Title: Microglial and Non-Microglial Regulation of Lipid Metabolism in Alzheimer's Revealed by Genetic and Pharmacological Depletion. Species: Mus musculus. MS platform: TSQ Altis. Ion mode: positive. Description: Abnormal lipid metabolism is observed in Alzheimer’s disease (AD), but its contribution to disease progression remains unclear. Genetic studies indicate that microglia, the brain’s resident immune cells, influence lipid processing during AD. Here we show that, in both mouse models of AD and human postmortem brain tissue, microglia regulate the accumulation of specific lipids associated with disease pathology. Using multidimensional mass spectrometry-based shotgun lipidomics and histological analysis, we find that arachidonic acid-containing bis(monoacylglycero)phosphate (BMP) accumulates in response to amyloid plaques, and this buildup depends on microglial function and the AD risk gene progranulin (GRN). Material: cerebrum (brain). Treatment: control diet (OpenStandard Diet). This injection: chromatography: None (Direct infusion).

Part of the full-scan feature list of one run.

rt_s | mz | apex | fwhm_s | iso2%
308 | 927.9 | 3.4e5 | 34 | -
308 | 927.4 | 3.2e5 | 250 | -
308 | 618.5 | 2.5e5 | 284 | -
308 | 908.5 | 2.2e5 | 58 | -
308 | 959.6 | 2.2e5 | 16 | -
308 | 922.2 | 2.2e5 | 6 | -
308 | 611.8 | 1.8e5 | 6 | -
309 | 827.6 | 6.4e5 | 22 | -
309 | 641.1 | 5.0e5 | 6 | -
309 | 920.6 | 3.8e5 | 23 | -
309 | 870.5 | 2.7e5 | 260 | -
309 | 919.5 | 2.5e5 | 36 | -
309 | 957.8 | 2.5e5 | 252 | -
309 | 896.3 | 2.2e5 | 15 | -
309 | 993.5 | 2.1e5 | 255 | -
309 | 917.0 | 1.9e5 | 250 | -
309 | 926.4 | 1.9e5 | 270 | -
309 | 722.5 | 1.4e6 | 3 | -
309 | 721.5 | 6.6e5 | 5 | -
309 | 880.6 | 5.0e5 | 5 | -
309 | 856.5 | 3.3e5 | 250 | -
309 | 825.6 | 3.2e5 | 257 | -
309 | 961.5 | 2.4e5 | 254 | -
309 | 978.1 | 2.2e5 | 261 | -
309 | 932.1 | 2.1e5 | 3 | -
309 | 990.5 | 2.0e5 | 253 | -
309 | 954.2 | 1.8e5 | 252 | -
310 | 750.3 | 5.7e5 | 8 | -
310 | 674.9 | 4.2e5 | 14 | -
310 | 898.8 | 3.3e5 | 263 | -
310 | 635.4 | 2.5e5 | 269 | -
310 | 952.1 | 2.1e5 | 17 | -
310 | 923.0 | 2.1e5 | 14 | -
310 | 879.9 | 1.8e5 | 13 | -
311 | 903.6 | 2.4e5 | 34 | -
311 | 949.8 | 2.2e5 | 285 | -
311 | 943.1 | 2.1e5 | 257 | -
311 | 937.8 | 1.9e5 | 10 | -
311 | 907.3 | 1.7e5 | 5 | -
312 | 664.5 | 5.0e5 | 7 | -
312 | 971.7 | 2.9e5 | 28 | -
312 | 727.5 | 2.8e5 | 274 | -
312 | 887.1 | 2.4e5 | 17 | -
312 | 968.5 | 2.3e5 | 14 | -
312 | 920.4 | 2.2e5 | 11 | -
312 | 890.4 | 2.1e5 | 26 | -
312 | 656.5 | 1.9e5 | 40 | -
313 | 843.6 | 7.1e5 | 4 | -
313 | 876.2 | 2.8e5 | 255 | -
313 | 974.0 | 2.7e5 | 20 | -
313 | 974.7 | 2.6e5 | 256 | -
313 | 936.5 | 2.4e5 | 26 | -
313 | 635.8 | 2.3e5 | 5 | -
313 | 944.9 | 2.2e5 | 6 | -
313 | 667.7 | 2.1e5 | 10 | -
313 | 852.0 | 2.0e5 | 8 | -
313 | 948.2 | 2.0e5 | 6 | -
313 | 869.4 | 6.8e5 | 6 | -
313 | 868.6 | 3.8e5 | 19 | -
313 | 733.5 | 3.5e5 | 265 | -
313 | 655.5 | 2.5e5 | 286 | -
313 | 992.1 | 2.4e5 | 27 | -
313 | 917.5 | 2.3e5 | 262 | -
313 | 992.5 | 2.2e5 | 22 | -
313 | 958.4 | 2.2e5 | 6 | -
313 | 921.5 | 2.2e5 | 257 | -
313 | 609.3 | 2.2e5 | 262 | -
313 | 729.1 | 2.1e5 | 5 | -
313 | 651.9 | 1.7e5 | 261 | -
314 | 918.1 | 1.9e5 | 13 | -
314 | 906.0 | 1.8e5 | 262 | -
315 | 625.4 | 6.1e5 | 6 | -
315 | 777.4 | 5.7e5 | 13 | -
315 | 881.7 | 3.4e5 | 21 | -
315 | 624.4 | 3.1e5 | 9 | -
315 | 677.5 | 2.9e5 | 261 | -
315 | 978.8 | 2.7e5 | 2 | -
315 | 906.6 | 2.3e5 | 23 | -
315 | 894.8 | 2.2e5 | 261 | -
315 | 955.7 | 2.2e5 | 19 | -
315 | 930.7 | 2.1e5 | 262 | -
315 | 627.0 | 2.1e5 | 10 | -
315 | 995.7 | 2.0e5 | 18 | -
315 | 904.2 | 2.0e5 | 4 | -
315 | 964.2 | 2.0e5 | 260 | -
315 | 649.9 | 1.9e5 | 6 | -
316 | 855.7 | 1.1e6 | 5 | -
316 | 700.5 | 8.6e5 | 13 | -
316 | 699.5 | 5.5e5 | 18 | -
316 | 941.7 | 3.1e5 | 38 | -
316 | 887.6 | 2.8e5 | 285 | -
316 | 889.8 | 2.7e5 | 9 | -
316 | 865.2 | 2.3e5 | 9 | -
316 | 952.7 | 2.1e5 | 277 | -
316 | 986.9 | 2.1e5 | 257 | -
316 | 945.6 | 2.0e5 | 19 | -
316 | 863.0 | 2.0e5 | 16 | -
316 | 668.4 | 1.8e5 | 260 | -
317 | 731.5 | 5.1e5 | 18 | -
317 | 966.9 | 3.8e5 | 4 | -
317 | 865.6 | 2.9e5 | 257 | -
317 | 923.4 | 2.3e5 | 10 | -
317 | 960.9 | 2.3e5 | 17 | -
317 | 667.5 | 4.6e5 | 7 | -
317 | 749.8 | 3.3e5 | 7 | -
317 | 961.7 | 3.0e5 | 6 | -
317 | 881.3 | 2.7e5 | 261 | -
317 | 648.7 | 1.8e5 | 5 | -
317 | 895.1 | 1.7e5 | 10 | -
318 | 943.7 | 5.1e5 | 4 | -
318 | 942.8 | 5.1e5 | 15 | -
318 | 950.7 | 2.2e5 | 22 | -
318 | 975.2 | 2.1e5 | 23 | -
318 | 993.9 | 2.1e5 | 11 | -
319 | 750.5 | 6.9e5 | 278 | -
319 | 641.3 | 4.2e5 | 14 | -
319 | 866.6 | 4.2e5 | 33 | -
319 | 988.8 | 4.1e5 | 7 | -
319 | 883.7 | 3.8e5 | 285 | -
319 | 705.5 | 3.3e5 | 17 | -
319 | 862.2 | 2.8e5 | 17 | -
319 | 925.6 | 2.3e5 | 23 | -
319 | 988.0 | 2.3e5 | 38 | -
319 | 975.8 | 2.1e5 | 281 | -
319 | 965.1 | 2.1e5 | 19 | -
320 | 729.5 | 4.6e5 | 4 | -
320 | 613.4 | 4.3e5 | 276 | -
320 | 725.6 | 3.9e5 | 6 | -
320 | 685.3 | 2.9e5 | 265 | -
320 | 882.3 | 2.3e5 | 13 | -
320 | 686.9 | 2.2e5 | 20 | -
320 | 983.0 | 1.9e5 | 7 | -
321 | 914.9 | 9.3e5 | 6 | -
321 | 918.7 | 2.5e5 | 331 | -
321 | 972.3 | 2.4e5 | 20 | -
321 | 868.9 | 2.1e5 | 10 | -
321 | 938.0 | 1.8e5 | 6 | -
321 | 860.6 | 9.0e5 | 3 | -
321 | 715.9 | 3.2e5 | 7 | -
321 | 638.1 | 2.4e5 | 18 | -
321 | 976.7 | 2.3e5 | 11 | -
321 | 939.4 | 2.3e5 | 17 | -
321 | 907.9 | 2.2e5 | 9 | -
321 | 986.6 | 2.1e5 | 284 | -
322 | 749.4 | 5.1e5 | 272 | -
322 | 898.0 | 3.2e5 | 20 | -
322 | 991.6 | 3.1e5 | 24 | -
322 | 990.8 | 3.0e5 | 17 | -
322 | 646.5 | 3.0e5 | 42 | -
322 | 939.7 | 2.8e5 | 81 | -
322 | 917.8 | 2.6e5 | 24 | -
322 | 993.1 | 2.1e5 | 13 | -
322 | 894.2 | 2.1e5 | 24 | -
322 | 958.1 | 1.9e5 | 12 | -
323 | 977.2 | 3.9e5 | 3 | -
323 | 673.6 | 3.8e5 | 14 | -
323 | 722.2 | 3.7e5 | 6 | -
323 | 965.7 | 2.7e5 | 285 | -
323 | 686.5 | 2.5e5 | 289 | -
323 | 916.6 | 2.5e5 | 18 | -
323 | 932.7 | 2.4e5 | 271 | -
323 | 655.1 | 2.2e5 | 10 | -
323 | 620.4 | 2.0e5 | 273 | -
323 | 677.0 | 1.9e5 | 7 | -
324 | 885.7 | 6.9e5 | 6 | -
324 | 984.8 | 3.4e5 | 24 | -
324 | 829.9 | 3.0e5 | 10 | -
324 | 614.5 | 2.5e5 | 276 | -
324 | 624.6 | 2.4e5 | 8 | -
324 | 924.6 | 2.4e5 | 78 | -
324 | 662.9 | 1.7e5 | 8 | -
325 | 661.5 | 6.2e5 | 286 | -
325 | 748.5 | 5.5e5 | 281 | -
325 | 948.7 | 3.9e5 | 4 | -
325 | 947.9 | 3.4e5 | 9 | -
325 | 729.5 | 3.1e5 | 14 | -
325 | 935.3 | 3.9e5 | 6 | -
325 | 667.0 | 3.9e5 | 6 | -
325 | 889.7 | 2.3e5 | 280 | -
326 | 970.7 | 4.1e5 | 21 | -
326 | 825.7 | 3.9e5 | 31 | -
326 | 892.6 | 2.9e5 | 39 | -
326 | 944.7 | 2.6e5 | 92 | -
326 | 672.7 | 2.3e5 | 20 | -
326 | 867.3 | 2.0e5 | 38 | -
327 | 829.6 | 8.6e5 | 8 | -
327 | 703.5 | 6.6e5 | 5 | -
327 | 854.7 | 4.5e5 | 9 | -
327 | 702.5 | 3.9e5 | 269 | -
327 | 625.7 | 2.6e5 | 6 | -
327 | 619.8 | 2.2e5 | 11 | -
327 | 953.1 | 2.1e5 | 10 | -
327 | 959.0 | 1.8e5 | 19 | -
327 | 909.8 | 1.7e5 | 11 | -
328 | 968.7 | 2.6e5 | 22 | -
328 | 873.4 | 2.4e5 | 6 | -
328 | 883.4 | 2.4e5 | 8 | -
328 | 621.0 | 2.3e5 | 12 | -
328 | 989.1 | 2.3e5 | 36 | -
328 | 995.4 | 2.2e5 | 13 | -
328 | 976.3 | 2.1e5 | 28 | -
328 | 728.8 | 2.0e5 | 11 | -
329 | 845.6 | 7.0e5 | 21 | -
329 | 611.4 | 6.5e5 | 12 | -
329 | 645.7 | 5.0e5 | 6 | -
329 | 980.0 | 2.4e5 | 3 | -
329 | 887.0 | 2.3e5 | 6 | -
329 | 959.9 | 2.3e5 | 29 | -
329 | 610.4 | 2.1e5 | 273 | -
329 | 674.7 | 4.4e5 | 18 | -
329 | 907.6 | 2.4e5 | 28 | -
329 | 665.8 | 2.3e5 | 16 | -
329 | 978.4 | 1.9e5 | 10 | -
330 | 921.5 | 3.4e5 | 12 | -
330 | 890.8 | 2.5e5 | 40 | -
330 | 875.1 | 2.2e5 | 12 | -
330 | 920.9 | 2.1e5 | 14 | -
330 | 990.3 | 2.0e5 | 9 | -
330 | 983.1 | 2.0e5 | 5 | -
330 | 640.0 | 1.7e5 | 6 | -
331 | 871.6 | 6.0e5 | 277 | -
331 | 994.8 | 3.7e5 | 16 | -
331 | 846.3 | 2.8e5 | 6 | -
331 | 933.2 | 2.2e5 | 14 | -
331 | 961.1 | 2.0e5 | 9 | -
332 | 891.6 | 3.3e5 | 30 | -
332 | 913.0 | 2.6e5 | 15 | -
332 | 998.1 | 2.4e5 | 273 | -
332 | 985.9 | 2.4e5 | 35 | -
332 | 945.7 | 2.2e5 | 12 | -
332 | 947.9 | 1.7e5 | 8 | -
333 | 876.6 | 4.5e5 | 6 | -
333 | 720.8 | 2.0e5 | 6 | -
333 | 638.4 | 4.4e5 | 3 | -
333 | 637.6 | 3.9e5 | 5 | -
333 | 705.0 | 2.5e5 | 6 | -
333 | 891.2 | 2.0e5 | 12 | -
334 | 951.7 | 2.1e5 | 32 | -
334 | 619.1 | 2.1e5 | 10 | -
335 | 787.6 | 1.2e6 | 293 | -
335 | 964.6 | 4.4e5 | 4 | -
335 | 985.2 | 2.4e5 | 15 | -
335 | 626.8 | 2.3e5 | 9 | -
335 | 865.4 | 2.3e5 | 10 | -
335 | 995.1 | 2.1e5 | 7 | -
336 | 705.5 | 6.1e5 | 3 | -
336 | 704.6 | 5.5e5 | 3 | -
336 | 895.2 | 3.9e5 | 5 | -
336 | 942.2 | 2.9e5 | 17 | -
336 | 898.2 | 2.8e5 | 7 | -
336 | 948.4 | 2.0e5 | 15 | -
336 | 852.1 | 2.0e5 | 6 | -
336 | 958.1 | 1.9e5 | 6 | -
336 | 878.0 | 1.8e5 | 8 | -
337 | 634.5 | 4.7e5 | 4 | -
337 | 910.4 | 2.5e5 | 32 | -
337 | 991.5 | 2.2e5 | 10 | -
337 | 968.1 | 2.2e5 | 281 | -
337 | 930.6 | 2.1e5 | 11 | -
337 | 997.3 | 2.0e5 | 9 | -
337 | 975.2 | 1.9e5 | 7 | -
337 | 947.1 | 1.8e5 | 7 | -
337 | 667.8 | 1.7e5 | 6 | -
337 | 884.2 | 4.1e5 | 14 | -
337 | 608.6 | 3.8e5 | 3 | -
337 | 912.1 | 2.5e5 | 6 | -
337 | 967.5 | 2.4e5 | 22 | -
337 | 864.0 | 2.3e5 | 4 | -
337 | 690.7 | 2.2e5 | 10 | -
338 | 779.0 | 5.0e5 | 6 | -
338 | 899.3 | 4.6e5 | 6 | -
338 | 730.2 | 3.7e5 | 12 | -
338 | 699.5 | 3.4e5 | 14 | -
338 | 625.4 | 3.0e5 | 31 | -
338 | 879.0 | 3.0e5 | 6 | -
338 | 993.7 | 2.8e5 | 22 | -
338 | 625.1 | 2.7e5 | 14 | -
338 | 954.0 | 2.2e5 | 22 | -
338 | 881.4 | 2.1e5 | 22 | -
338 | 665.3 | 2.1e5 | 17 | -
338 | 989.8 | 2.0e5 | 11 | -
338 | 995.4 | 2.0e5 | 5 | -
339 | 941.9 | 5.5e5 | 5 | -
339 | 941.0 | 2.9e5 | 45 | -
339 | 651.1 | 2.6e5 | 7 | -
339 | 920.5 | 2.4e5 | 42 | -
339 | 934.3 | 2.2e5 | 22 | -
339 | 672.6 | 2.1e5 | 10 | -
339 | 666.3 | 2.1e5 | 14 | -
339 | 987.5 | 2.1e5 | 18 | -
339 | 921.9 | 2.0e5 | 13 | -
339 | 937.1 | 2.0e5 | 28 | -
340 | 843.7 | 9.1e5 | 6 | -
340 | 858.0 | 3.5e5 | 6 | -
340 | 731.2 | 3.2e5 | 7 | -
340 | 974.3 | 2.3e5 | 10 | -
340 | 957.5 | 2.2e5 | 26 | -
340 | 726.9 | 1.9e5 | 13 | -
340 | 649.2 | 1.8e5 | 10 | -
341 | 866.4 | 3.4e5 | 10 | -
341 | 898.6 | 3.3e5 | 51 | -
341 | 919.8 | 2.6e5 | 38 | -
341 | 996.3 | 2.4e5 | 14 | -
341 | 960.5 | 2.3e5 | 18 | -
341 | 939.0 | 2.3e5 | 13 | -
341 | 672.3 | 2.3e5 | 7 | -
341 | 945.1 | 2.2e5 | 6 | -
341 | 963.3 | 1.9e5 | 28 | -
341 | 713.0 | 1.8e5 | 6 | -
341 | 971.1 | 4.3e5 | 5 | -
341 | 660.6 | 3.9e5 | 284 | -
341 | 621.2 | 3.6e5 | 6 | -
341 | 896.6 | 3.3e5 | 38 | -
341 | 968.3 | 2.7e5 | 3 | -
341 | 860.1 | 2.7e5 | 4 | -
341 | 875.6 | 2.6e5 | 26 | -
341 | 955.8 | 2.3e5 | 21 | -
341 | 863.0 | 2.3e5 | 10 | -
341 | 885.2 | 2.2e5 | 5 | -
342 | 710.5 | 7.1e5 | 306 | -
342 | 910.8 | 2.6e5 | 17 | -
342 | 671.4 | 2.5e5 | 36 | -
342 | 910.0 | 2.4e5 | 8 | -
342 | 980.5 | 2.4e5 | 26 | -
342 | 983.5 | 2.3e5 | 38 | -
342 | 866.0 | 2.0e5 | 10 | -
342 | 992.0 | 1.8e5 | 5 | -
343 | 727.5 | 6.1e5 | 3 | -
343 | 940.1 | 2.6e5 | 7 | -
343 | 934.7 | 2.4e5 | 22 | -
343 | 874.2 | 2.0e5 | 5 | -
344 | 677.5 | 2.8e5 | 18 | -
344 | 658.3 | 2.2e5 | 10 | -
344 | 958.6 | 2.0e5 | 17 | -
345 | 639.5 | 5.0e5 | 4 | -
345 | 931.5 | 4.2e5 | 5 | -
345 | 947.5 | 1.9e5 | 18 | -
345 | 863.6 | 5.5e5 | 10 | -
345 | 964.2 | 3.5e5 | 7 | -
346 | 685.7 | 5.0e5 | 6 | -
346 | 956.5 | 4.5e5 | 7 | -
346 | 703.2 | 2.4e5 | 12 | -
346 | 721.0 | 2.2e5 | 6 | -
347 | 685.3 | 3.1e5 | 13 | -
347 | 902.3 | 2.8e5 | 6 | -
347 | 950.6 | 2.7e5 | 55 | -
347 | 993.2 | 2.0e5 | 8 | -
347 | 949.3 | 1.9e5 | 6 | -
347 | 945.4 | 1.9e5 | 8 | -
348 | 675.8 | 2.6e5 | 9 | -
348 | 917.5 | 2.2e5 | 20 | -
348 | 922.0 | 1.9e5 | 7 | -
349 | 657.6 | 6.5e5 | 4 | -
349 | 926.2 | 3.7e5 | 8 | -
349 | 657.0 | 3.3e5 | 14 | -
349 | 925.2 | 3.1e5 | 14 | -
349 | 886.3 | 1.9e5 | 6 | -
349 | 938.6 | 3.2e5 | 54 | -
349 | 666.2 | 1.7e5 | 6 | -
350 | 854.6 | 1.1e6 | 13 | -
350 | 714.6 | 6.3e5 | 5 | -
350 | 969.1 | 3.1e5 | 31 | -
350 | 872.9 | 2.7e5 | 6 | -
350 | 866.9 | 2.6e5 | 15 | -
350 | 983.9 | 2.3e5 | 39 | -
350 | 964.7 | 2.2e5 | 18 | -
351 | 903.7 | 6.9e5 | 3 | -
351 | 857.9 | 3.1e5 | 6 | -
351 | 918.3 | 2.2e5 | 23 | -
351 | 728.2 | 2.2e5 | 7 | -
351 | 951.7 | 1.9e5 | 14 | -
352 | 892.7 | 4.9e5 | 3 | -
352 | 992.0 | 2.3e5 | 6 | -
352 | 947.8 | 2.3e5 | 27 | -
352 | 637.2 | 2.2e5 | 10 | -
352 | 917.9 | 2.1e5 | 10 | -
352 | 892.2 | 2.0e5 | 7 | -
353 | 634.5 | 5.7e5 | 6 | -
353 | 707.2 | 3.9e5 | 10 | -
353 | 884.7 | 3.9e5 | 57 | -
353 | 897.6 | 3.7e5 | 64 | -
353 | 982.9 | 2.1e5 | 10 | -
353 | 974.2 | 2.0e5 | 17 | -
353 | 627.9 | 1.8e5 | 8 | -
354 | 687.5 | 1.4e6 | 5 | -
354 | 872.6 | 3.0e5 | 24 | -
354 | 897.2 | 2.9e5 | 5 | -
354 | 686.6 | 2.8e5 | 38 | -
354 | 864.8 | 2.7e5 | 7 | -
354 | 917.2 | 2.4e5 | 9 | -
354 | 994.4 | 2.2e5 | 3 | -
354 | 920.0 | 2.2e5 | 28 | -
354 | 677.1 | 2.2e5 | 33 | -
354 | 947.1 | 2.1e5 | 11 | -
354 | 862.2 | 1.9e5 | 7 | -
354 | 968.7 | 5.9e5 | 4 | -
354 | 967.7 | 3.0e5 | 22 | -
354 | 912.9 | 2.9e5 | 8 | -
354 | 619.6 | 2.7e5 | 15 | -
354 | 896.2 | 2.6e5 | 13 | -
